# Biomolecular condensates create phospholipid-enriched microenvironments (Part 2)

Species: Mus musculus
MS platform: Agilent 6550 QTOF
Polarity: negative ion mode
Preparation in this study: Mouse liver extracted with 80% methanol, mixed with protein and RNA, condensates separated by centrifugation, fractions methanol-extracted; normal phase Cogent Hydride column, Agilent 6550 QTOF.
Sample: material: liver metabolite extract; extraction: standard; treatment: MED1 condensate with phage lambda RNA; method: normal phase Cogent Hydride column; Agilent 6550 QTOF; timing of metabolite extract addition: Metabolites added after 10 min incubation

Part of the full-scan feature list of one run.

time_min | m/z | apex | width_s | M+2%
26.54 | 736.996 | 5.9e3 | 8 | -
26.55 | 330.044 | 2.8e4 | 96 | -
26.55 | 697.041 | 2.6e4 | 24 | 28
26.55 | 192.992 | 1.0e4 | 22 | -
26.57 | 719.023 | 8.8e3 | 16 | -
26.57 | 188.023 | 6.6e3 | 12 | -
26.60 | 332.042 | 1.9e4 | 134 | -
26.62 | 312.022 | 8.0e3 | 17 | -
26.62 | 171.070 | 7.0e3 | 11 | -
26.62 | 277.999 | 6.8e3 | 17 | -
26.64 | 351.021 | 2.7e4 | 71 | -
26.64 | 351.047 | 1.8e4 | 108 | -
26.64 | 989.131 | 1.4e4 | 36 | -
26.64 | 222.017 | 1.1e4 | 60 | -
26.65 | 661.085 | 1.1e4 | 31 | -
26.65 | 323.004 | 1.0e4 | 48 | -
26.65 | 152.020 | 7.6e3 | 14 | -
26.65 | 188.039 | 7.1e3 | 17 | -
26.65 | 269.009 | 7.1e3 | 10 | -
26.67 | 681.067 | 1.5e4 | 34 | -
26.67 | 230.989 | 8.4e3 | 30 | -
26.67 | 321.009 | 7.7e3 | 20 | -
26.67 | 319.064 | 7.3e3 | 16 | -
26.70 | 172.030 | 1.1e4 | 56 | -
26.70 | 268.014 | 7.1e3 | 21 | -
26.72 | 376.986 | 8.2e3 | 28 | -
26.75 | 280.048 | 1.4e4 | 87 | -
26.75 | 259.002 | 9.7e3 | 30 | -
26.77 | 353.034 | 1.4e4 | 68 | -
26.77 | 660.088 | 1.2e4 | 41 | -
26.77 | 386.086 | 7.9e3 | 12 | -
26.78 | 322.006 | 1.2e4 | 31 | -
26.80 | 196.027 | 1.1e4 | 48 | -
26.82 | 202.999 | 8.5e3 | 24 | -
26.83 | 276.994 | 1.6e4 | 109 | -
26.83 | 34.968 | 7.9e3 | 25 | -
26.85 | 278.048 | 9.0e3 | 19 | -
26.85 | 209.992 | 8.5e3 | 24 | -
26.87 | 973.157 | 1.8e4 | 76 | -
26.87 | 190.038 | 9.3e3 | 34 | -
26.87 | 358.037 | 8.5e3 | 23 | -
26.88 | 279.049 | 1.3e4 | 78 | -
26.88 | 357.039 | 9.3e3 | 25 | -
26.88 | 403.101 | 8.1e3 | 11 | -
26.90 | 283.264 | 9.4e3 | 61 | -
26.92 | 366.013 | 1.2e4 | 57 | -
26.93 | 295.012 | 1.5e4 | 87 | -
26.93 | 644.114 | 8.7e3 | 18 | -
26.97 | 207.995 | 1.4e4 | 77 | -
26.97 | 314.068 | 8.6e3 | 12 | -
27.00 | 189.020 | 1.2e4 | 43 | -
27.02 | 289.032 | 1.6e4 | 111 | -
27.02 | 953.177 | 1.0e4 | 34 | -
27.03 | 153.015 | 1.3e4 | 12 | -
27.05 | 215.067 | 1.1e4 | 15 | -
27.07 | 223.011 | 1.5e4 | 82 | -
27.07 | 348.059 | 1.3e4 | 62 | -
27.07 | 290.034 | 1.0e4 | 12 | -
27.07 | 259.002 | 9.1e3 | 7 | -
27.08 | 952.179 | 1.4e4 | 59 | -
27.08 | 215.042 | 1.3e4 | 69 | -
27.11 | 314.068 | 9.0e3 | 7 | -
27.13 | 333.038 | 1.2e4 | 56 | -
27.15 | 254.995 | 1.3e4 | 55 | -
27.16 | 190.020 | 1.3e4 | 68 | -
27.16 | 139.998 | 1.2e4 | 48 | -
27.16 | 192.992 | 1.1e4 | 26 | -
27.21 | 210.988 | 1.1e4 | 48 | -
27.23 | 120.035 | 1.6e4 | 128 | -
27.31 | 235.041 | 2.5e4 | 122 | -
27.31 | 132.014 | 1.7e4 | 130 | -
27.31 | 161.020 | 1.1e4 | 53 | -
27.33 | 180.991 | 1.2e4 | 61 | -
27.35 | 339.019 | 1.5e4 | 96 | -
27.35 | 176.999 | 1.3e4 | 14 | -
27.35 | 189.021 | 1.1e4 | 12 | -
27.41 | 674.041 | 1.4e4 | 83 | -
27.43 | 294.984 | 1.2e4 | 69 | -
27.53 | 197.023 | 1.2e4 | 65 | -
27.63 | 234.026 | 1.7e4 | 105 | -
27.64 | 287.037 | 1.8e4 | 91 | -
27.66 | 226.995 | 1.6e4 | 118 | -
27.68 | 355.028 | 1.6e4 | 111 | -
27.68 | 391.008 | 1.3e4 | 74 | -
27.69 | 153.013 | 1.3e4 | 60 | -
27.73 | 275.058 | 1.6e4 | 109 | -
27.79 | 140.995 | 1.8e4 | 128 | -
27.79 | 316.044 | 1.3e4 | 85 | -
27.94 | 223.010 | 1.5e4 | 7 | -
28.01 | 980.016 | 1.6e4 | 136 | -
28.04 | 162.043 | 1.5e4 | 8 | -
28.04 | 280.048 | 1.4e4 | 7 | -
28.09 | 957.183 | 1.5e4 | 87 | -
28.31 | 276.994 | 1.5e4 | 10 | -
28.37 | 234.027 | 1.6e4 | 23 | -
28.45 | 231.051 | 1.5e4 | 140 | -
28.49 | 430.094 | 1.7e4 | 109 | -
28.52 | 234.045 | 1.8e4 | 152 | -
28.60 | 235.043 | 2.4e4 | 13 | -
28.69 | 407.091 | 1.6e4 | 110 | -
28.69 | 351.047 | 1.6e4 | 19 | -
